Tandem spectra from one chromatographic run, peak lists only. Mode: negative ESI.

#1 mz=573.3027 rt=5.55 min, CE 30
**major (> 10 %)** 529.2762

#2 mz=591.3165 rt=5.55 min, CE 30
**major (> 10 %)** 281.1212, 573.2950

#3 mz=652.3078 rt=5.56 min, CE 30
**major (> 10 %)** 514.7015, 587.1623, 587.1844, 652.3044
**minor (≤ 10 %)** 61.9855, 392.8767

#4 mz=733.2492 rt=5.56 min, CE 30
**major (> 10 %)** 145.0624

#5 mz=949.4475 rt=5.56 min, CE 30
**major (> 10 %)** 156.9933, 721.2303

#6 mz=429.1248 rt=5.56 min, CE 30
**major (> 10 %)** 135.0315

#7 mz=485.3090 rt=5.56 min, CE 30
**major (> 10 %)** 145.0961, 228.1688, 485.3144
**minor (≤ 10 %)** 386.2219

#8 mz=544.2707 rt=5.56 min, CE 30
**major (> 10 %)** 522.2430

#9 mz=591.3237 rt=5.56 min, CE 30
**major (> 10 %)** 591.1832, 591.2129, 591.3187

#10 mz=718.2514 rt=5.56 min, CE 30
**major (> 10 %)** 587.1833
**minor (≤ 10 %)** 88.0400, 130.0593, 130.0662, 131.0340

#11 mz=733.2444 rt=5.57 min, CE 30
**major (> 10 %)** 145.0600, 587.1747, 587.1962

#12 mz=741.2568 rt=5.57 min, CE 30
**major (> 10 %)** 587.1843, 587.2032

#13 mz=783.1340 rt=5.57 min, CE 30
**major (> 10 %)** 587.1866

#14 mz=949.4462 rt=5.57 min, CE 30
**major (> 10 %)** 721.2381, 949.4386
**minor (≤ 10 %)** 156.9939, 721.2563

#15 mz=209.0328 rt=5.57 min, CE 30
**major (> 10 %)** 59.0133

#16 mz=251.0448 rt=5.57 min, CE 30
**major (> 10 %)** 109.0764

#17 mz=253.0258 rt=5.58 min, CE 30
**major (> 10 %)** 59.0145, 109.0772, 153.0696

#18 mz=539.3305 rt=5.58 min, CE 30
**major (> 10 %)** 228.1730, 382.2461, 424.2674, 509.2471, 539.3359

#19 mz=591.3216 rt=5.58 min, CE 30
**major (> 10 %)** 591.1846, 591.2870, 591.3175, 591.3579

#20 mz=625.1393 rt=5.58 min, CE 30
**major (> 10 %)** 112.6736, 625.1301

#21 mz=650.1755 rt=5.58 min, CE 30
**major (> 10 %)** 61.9889, 443.8560, 590.1801

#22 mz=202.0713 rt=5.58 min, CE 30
**major (> 10 %)** 59.0150, 60.0200

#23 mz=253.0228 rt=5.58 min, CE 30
**major (> 10 %)** 59.0191, 109.0794, 153.0657

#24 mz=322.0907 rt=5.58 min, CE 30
**major (> 10 %)** 88.0408, 145.0648

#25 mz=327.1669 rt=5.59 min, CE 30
**major (> 10 %)** 115.0921

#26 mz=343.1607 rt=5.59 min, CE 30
**major (> 10 %)** 169.0118, 283.2664
**minor (≤ 10 %)** 127.0924

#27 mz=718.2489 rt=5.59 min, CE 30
**major (> 10 %)** 587.1769
**minor (≤ 10 %)** 88.0391, 130.0610, 393.0956, 718.2416

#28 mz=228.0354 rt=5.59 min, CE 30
**major (> 10 %)** 88.0389

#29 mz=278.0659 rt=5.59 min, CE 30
**major (> 10 %)** 59.0121

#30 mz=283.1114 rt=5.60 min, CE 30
**major (> 10 %)** 88.0395, 130.0594
**minor (≤ 10 %)** 42.0005, 59.0153, 75.0070, 105.0214, 197.0403

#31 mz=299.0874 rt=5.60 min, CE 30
**major (> 10 %)** 88.0403, 130.0631

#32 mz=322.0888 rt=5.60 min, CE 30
**major (> 10 %)** 88.0407

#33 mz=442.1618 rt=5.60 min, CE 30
**major (> 10 %)** 85.0281, 88.0437, 89.0245, 101.0193, 130.0620, 131.0380, 149.0442, 179.0509, 221.0666

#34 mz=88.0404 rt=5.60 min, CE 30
**major (> 10 %)** 88.0395

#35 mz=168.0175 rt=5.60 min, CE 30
**major (> 10 %)** 41.0169

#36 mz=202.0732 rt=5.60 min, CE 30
**major (> 10 %)** 59.0147
**minor (≤ 10 %)** 60.0162

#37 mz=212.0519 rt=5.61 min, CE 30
**major (> 10 %)** 88.0404, 124.0262

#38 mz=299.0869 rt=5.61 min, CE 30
**major (> 10 %)** 88.0399
**minor (≤ 10 %)** 130.0616

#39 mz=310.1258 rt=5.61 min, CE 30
**major (> 10 %)** 88.0398, 130.0655, 170.0313

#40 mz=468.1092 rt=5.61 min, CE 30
**major (> 10 %)** 88.0408, 130.0601, 257.0524, 299.0851

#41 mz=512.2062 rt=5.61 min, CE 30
**major (> 10 %)** 130.0617, 142.0460, 241.0708, 468.1914

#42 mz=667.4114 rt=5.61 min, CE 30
**major (> 10 %)** 667.3508, 667.3900, 667.4215

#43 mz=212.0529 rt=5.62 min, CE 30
**major (> 10 %)** 41.0160, 86.0208, 88.0423, 123.0039, 153.9955

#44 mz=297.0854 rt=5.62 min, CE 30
**major (> 10 %)** 100.9755, 198.8923

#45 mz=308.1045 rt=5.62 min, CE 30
**major (> 10 %)** 88.0390, 128.0362, 130.0506, 130.0618

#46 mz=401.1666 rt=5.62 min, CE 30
**major (> 10 %)** 59.0129, 97.0229, 115.0530, 123.0591, 145.0700, 183.1204, 256.0874, 401.1705

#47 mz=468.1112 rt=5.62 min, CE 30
**major (> 10 %)** 88.0402, 130.0607, 168.0181, 170.0542, 305.9129, 424.2124
**minor (≤ 10 %)** 299.0706

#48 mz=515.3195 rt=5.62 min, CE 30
**major (> 10 %)** 471.2938, 515.3191
**minor (≤ 10 %)** 186.1200, 230.1505, 301.1805, 414.2718, 471.3252, 485.3018

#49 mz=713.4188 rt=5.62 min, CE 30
**major (> 10 %)** 669.3858, 713.4250
**minor (≤ 10 %)** 515.3278

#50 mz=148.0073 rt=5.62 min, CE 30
**major (> 10 %)** 88.0401

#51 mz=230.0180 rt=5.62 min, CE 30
**major (> 10 %)** 41.0146, 88.0403
**minor (≤ 10 %)** 59.0136, 168.0163, 168.0288

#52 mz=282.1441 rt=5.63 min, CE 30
**major (> 10 %)** 42.0023

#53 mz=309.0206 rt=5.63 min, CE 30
**major (> 10 %)** 59.0133, 70.0299, 88.0393, 135.0283

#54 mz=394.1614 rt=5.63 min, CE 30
**major (> 10 %)** 350.1348

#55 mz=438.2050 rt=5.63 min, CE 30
**major (> 10 %)** 88.0410, 130.0598

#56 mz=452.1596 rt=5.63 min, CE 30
**major (> 10 %)** 241.0880

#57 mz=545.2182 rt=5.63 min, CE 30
**major (> 10 %)** 400.1336, 515.2269, 545.2249
**minor (≤ 10 %)** 515.2604

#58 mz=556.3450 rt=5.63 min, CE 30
**major (> 10 %)** 526.2377, 556.3434

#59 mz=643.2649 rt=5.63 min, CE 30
**major (> 10 %)** 142.0521

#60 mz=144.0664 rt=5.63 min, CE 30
**major (> 10 %)** 82.0283

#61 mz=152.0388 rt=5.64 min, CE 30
**major (> 10 %)** 41.0161, 45.8590, 106.0413, 109.0192

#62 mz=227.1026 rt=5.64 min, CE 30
**major (> 10 %)** 59.0131, 88.0403, 121.0288

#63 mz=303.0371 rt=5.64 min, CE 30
**major (> 10 %)** 225.0084

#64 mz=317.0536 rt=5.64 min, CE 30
**major (> 10 %)** 317.0521

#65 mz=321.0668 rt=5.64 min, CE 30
**major (> 10 %)** 100.9726, 152.0381

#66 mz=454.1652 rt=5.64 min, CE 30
**major (> 10 %)** 88.0406, 88.0471, 113.0238, 119.0346, 130.0470, 130.0606, 275.0940

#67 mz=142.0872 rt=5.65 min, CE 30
**major (> 10 %)** 59.0144

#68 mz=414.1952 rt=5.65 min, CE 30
**major (> 10 %)** 114.0556, 130.0905, 144.1096, 158.0928, 158.1045, 241.0734, 289.9533, 370.1635, 370.1811, 384.1820

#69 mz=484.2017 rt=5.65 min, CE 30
**major (> 10 %)** 130.0602, 130.0862, 131.0467, 131.0655, 142.0509, 270.1580, 398.2412, 440.2450, 440.2605
**minor (≤ 10 %)** 143.0520

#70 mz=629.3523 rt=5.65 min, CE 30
**major (> 10 %)** 549.3156, 611.3294, 611.3519, 629.3470

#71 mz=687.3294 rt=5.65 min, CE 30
**major (> 10 %)** 687.3319, 687.3483, 687.4043

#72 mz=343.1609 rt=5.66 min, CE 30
**major (> 10 %)** 59.0147, 283.2526, 283.2644, 299.1347

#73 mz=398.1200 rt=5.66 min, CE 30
**major (> 10 %)** 146.0839, 158.0884, 354.2048

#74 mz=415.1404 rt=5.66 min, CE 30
**major (> 10 %)** 61.9887

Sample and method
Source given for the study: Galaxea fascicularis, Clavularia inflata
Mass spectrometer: ABI Sciex 6600 TripleTOF
Preparation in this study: Frozen holobiont ground, extracted with methanol/acetonitrile/water (2:2:1), dried, reconstituted in acetonitrile/water; HILIC (BEH Amide) LC-MS/MS on TripleTOF 6600, IDA, positive and negative modes.
Run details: time: 72 h; treatment: heat stress (33 °C); method: HILIC, negative mode; material: whole coral holobiont; chromatography: HILIC; ACQUITY UPLC BEH Amide (100 x 2.1mm,1.7um)
Study: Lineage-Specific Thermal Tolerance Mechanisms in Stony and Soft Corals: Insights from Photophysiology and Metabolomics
